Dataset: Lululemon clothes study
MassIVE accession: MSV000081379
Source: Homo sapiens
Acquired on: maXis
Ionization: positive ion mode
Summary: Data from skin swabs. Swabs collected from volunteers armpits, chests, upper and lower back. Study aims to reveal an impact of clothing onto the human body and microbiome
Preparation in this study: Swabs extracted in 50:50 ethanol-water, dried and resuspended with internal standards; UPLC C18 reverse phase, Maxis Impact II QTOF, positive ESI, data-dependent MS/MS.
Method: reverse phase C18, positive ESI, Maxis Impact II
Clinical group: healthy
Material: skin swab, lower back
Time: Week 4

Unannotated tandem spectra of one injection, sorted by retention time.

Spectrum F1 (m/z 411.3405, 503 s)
| m/z | rel. int. |
|---|---|
| 396.4763 | 72 |
| 396.4177 | 72 |
| 396.3217 | 79 |
| 378.4125 | 83 |
| 367.4123 | 79 |
| 365.2816 | 65 |
| 352.3842 | 69 |
| 229.1553 | 100 |
| 226.8999 | 83 |
| 208.9471 | 69 |
| 195.1048 | 65 |

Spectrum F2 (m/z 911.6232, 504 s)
| m/z | rel. int. |
|---|---|
| 911.6110 | 20 |
| 909.8080 | 25 |
| 909.6481 | 100 |
| 908.6490 | 25 |
| 804.5358 | 20 |
| 803.9089 | 25 |
| 772.6607 | 25 |
| 749.1663 | 25 |
| 705.7182 | 21 |
| 698.3732 | 19 |
| 665.4468 | 28 |
| 616.2669 | 22 |
| 583.9016 | 22 |
| 554.3770 | 34 |

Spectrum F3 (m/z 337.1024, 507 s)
| m/z | rel. int. |
|---|---|
| 335.3330 | 39 |
| 335.1944 | 90 |
| 303.3080 | 52 |
| 299.3223 | 90 |
| 278.2986 | 90 |
| 268.0102 | 42 |
| 254.2412 | 52 |
| 135.1234 | 100 |
| 93.0614 | 71 |

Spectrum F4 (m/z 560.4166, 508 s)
| m/z | rel. int. |
|---|---|
| 560.4113 | 17 |
| 393.1649 | 19 |
| 350.2646 | 17 |
| 247.0493 | 18 |
| 233.1750 | 78 |
| 231.1920 | 20 |
| 175.1335 | 96 |
| 173.1565 | 100 |
| 117.0920 | 72 |
| 116.0789 | 17 |
| 115.1127 | 68 |
| 115.0728 | 20 |
| 101.0946 | 20 |
| 99.0763 | 21 |

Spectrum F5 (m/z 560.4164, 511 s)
| m/z | rel. int. |
|---|---|
| 349.2592 | 7 |
| 291.2166 | 18 |
| 233.1754 | 30 |
| 231.1945 | 6 |
| 176.1359 | 10 |
| 175.1325 | 57 |
| 174.1573 | 8 |
| 173.1542 | 54 |
| 118.0970 | 9 |
| 117.0913 | 100 |
| 115.1120 | 76 |
| 115.0748 | 14 |
| 101.0978 | 8 |
| 99.0808 | 7 |

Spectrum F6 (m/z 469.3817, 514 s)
| m/z | rel. int. |
|---|---|
| 469.3875 | 100 |
| 466.8126 | 1 |
| 465.4324 | 2 |
| 463.5268 | 2 |
| 449.4183 | 2 |
| 388.9857 | 1 |
| 358.7453 | 2 |
| 314.7683 | 1 |
| 232.1858 | 2 |
| 227.2269 | 1 |
| 187.0286 | 2 |
| 184.9022 | 2 |
| 162.9082 | 3 |
| 154.1210 | 1 |

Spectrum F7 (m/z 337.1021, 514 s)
| m/z | rel. int. |
|---|---|
| 337.1049 | 100 |
| 335.2224 | 17 |
| 334.4098 | 7 |
| 318.3754 | 5 |
| 268.1527 | 14 |
| 124.1221 | 22 |
| 83.1140 | 23 |

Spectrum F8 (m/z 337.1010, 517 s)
| m/z | rel. int. |
|---|---|
| 337.1022 | 100 |
| 265.2577 | 11 |
| 183.9067 | 3 |

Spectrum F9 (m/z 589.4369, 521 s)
| m/z | rel. int. |
|---|---|
| 407.2964 | 6 |
| 291.2150 | 12 |
| 234.1755 | 9 |
| 233.1745 | 43 |
| 231.1932 | 8 |
| 175.1327 | 61 |
| 173.1530 | 59 |
| 159.1364 | 8 |
| 157.1246 | 8 |
| 117.0910 | 100 |
| 115.1109 | 58 |
| 115.0765 | 16 |
| 101.0960 | 9 |
| 99.0803 | 6 |

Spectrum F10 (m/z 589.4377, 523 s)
| m/z | rel. int. |
|---|---|
| 349.2567 | 14 |
| 291.2151 | 18 |
| 234.1773 | 8 |
| 233.1753 | 38 |
| 231.1959 | 9 |
| 175.1329 | 71 |
| 174.1573 | 11 |
| 173.1537 | 65 |
| 118.0936 | 8 |
| 117.0908 | 100 |
| 116.1135 | 7 |
| 115.1123 | 75 |
| 115.0759 | 14 |
| 101.0958 | 8 |

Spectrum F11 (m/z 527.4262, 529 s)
| m/z | rel. int. |
|---|---|
| 527.4268 | 100 |
| 525.3587 | 40 |
| 522.1501 | 20 |
| 511.4029 | 17 |
| 509.4502 | 30 |
| 494.2467 | 29 |
| 424.8834 | 18 |
| 291.1602 | 24 |
| 282.8340 | 19 |
| 260.1453 | 23 |
| 252.0697 | 25 |
| 235.1813 | 20 |
| 208.9083 | 20 |
| 195.0184 | 20 |

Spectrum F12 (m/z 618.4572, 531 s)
| m/z | rel. int. |
|---|---|
| 349.2586 | 11 |
| 291.2155 | 27 |
| 233.1740 | 44 |
| 231.1939 | 9 |
| 176.1378 | 13 |
| 175.1329 | 76 |
| 174.1586 | 14 |
| 173.1535 | 73 |
| 118.0942 | 19 |
| 117.0909 | 97 |
| 116.1141 | 13 |
| 115.1112 | 100 |
| 115.0747 | 7 |
| 101.0945 | 7 |

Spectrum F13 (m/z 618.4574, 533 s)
| m/z | rel. int. |
|---|---|
| 407.2983 | 6 |
| 291.2148 | 16 |
| 234.1754 | 10 |
| 233.1738 | 31 |
| 231.1946 | 11 |
| 176.1361 | 8 |
| 175.1323 | 64 |
| 174.1549 | 9 |
| 173.1524 | 56 |
| 118.0928 | 7 |
| 117.0908 | 100 |
| 115.1105 | 75 |
| 115.0754 | 11 |
| 101.0952 | 10 |

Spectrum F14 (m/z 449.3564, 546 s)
| m/z | rel. int. |
|---|---|
| 449.3616 | 100 |
| 447.3402 | 5 |
| 447.3107 | 11 |
| 447.2433 | 5 |
| 447.0707 | 4 |
| 442.4802 | 3 |
| 402.7309 | 5 |
| 361.9669 | 6 |
| 245.0719 | 7 |
| 167.0343 | 8 |
| 161.1417 | 9 |
| 149.0169 | 10 |
| 140.1130 | 7 |
| 99.1080 | 6 |

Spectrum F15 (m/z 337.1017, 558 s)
| m/z | rel. int. |
|---|---|
| 337.1040 | 100 |
| 334.6603 | 7 |
| 305.2481 | 13 |
| 234.0035 | 4 |
| 90.9691 | 10 |

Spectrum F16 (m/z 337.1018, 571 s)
| m/z | rel. int. |
|---|---|
| 337.1049 | 100 |
| 335.1815 | 17 |
| 303.0774 | 21 |
| 292.1867 | 18 |
| 228.1158 | 18 |

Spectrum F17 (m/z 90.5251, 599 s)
| m/z | rel. int. |
|---|---|
| 88.5225 | 37 |
| 88.0220 | 100 |
| 79.5208 | 20 |
| 79.0171 | 28 |

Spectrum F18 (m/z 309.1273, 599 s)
| m/z | rel. int. |
|---|---|
| 307.1550 | 61 |
| 291.8981 | 45 |
| 287.8762 | 42 |
| 286.9222 | 79 |
| 286.8573 | 48 |
| 269.9133 | 39 |
| 257.8859 | 42 |
| 256.8603 | 39 |
| 242.9281 | 100 |
| 234.8914 | 48 |
| 232.9390 | 47 |
| 187.8356 | 47 |
| 186.8707 | 56 |
| 124.0844 | 45 |

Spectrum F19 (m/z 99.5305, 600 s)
| m/z | rel. int. |
|---|---|
| 98.0067 | 25 |
| 97.9535 | 26 |
| 97.0279 | 100 |
| 97.0078 | 13 |
| 92.9497 | 18 |
| 88.0233 | 50 |
| 87.0021 | 24 |
| 79.0182 | 75 |
| 76.9335 | 15 |

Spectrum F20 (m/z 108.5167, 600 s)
| m/z | rel. int. |
|---|---|
| 108.5190 | 24 |
| 103.3090 | 20 |
| 99.5347 | 35 |
| 99.5105 | 28 |
| 98.5135 | 100 |
| 97.5145 | 20 |
| 89.9617 | 49 |

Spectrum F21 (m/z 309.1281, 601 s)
| m/z | rel. int. |
|---|---|
| 309.1310 | 100 |
| 304.8734 | 6 |
| 302.3334 | 6 |
| 293.8341 | 8 |
| 292.9132 | 7 |
| 290.8310 | 6 |
| 287.8838 | 8 |
| 284.8777 | 10 |
| 272.8234 | 8 |
| 267.1494 | 9 |
| 258.8681 | 9 |
| 224.9483 | 7 |
| 202.1465 | 6 |
| 200.8602 | 6 |
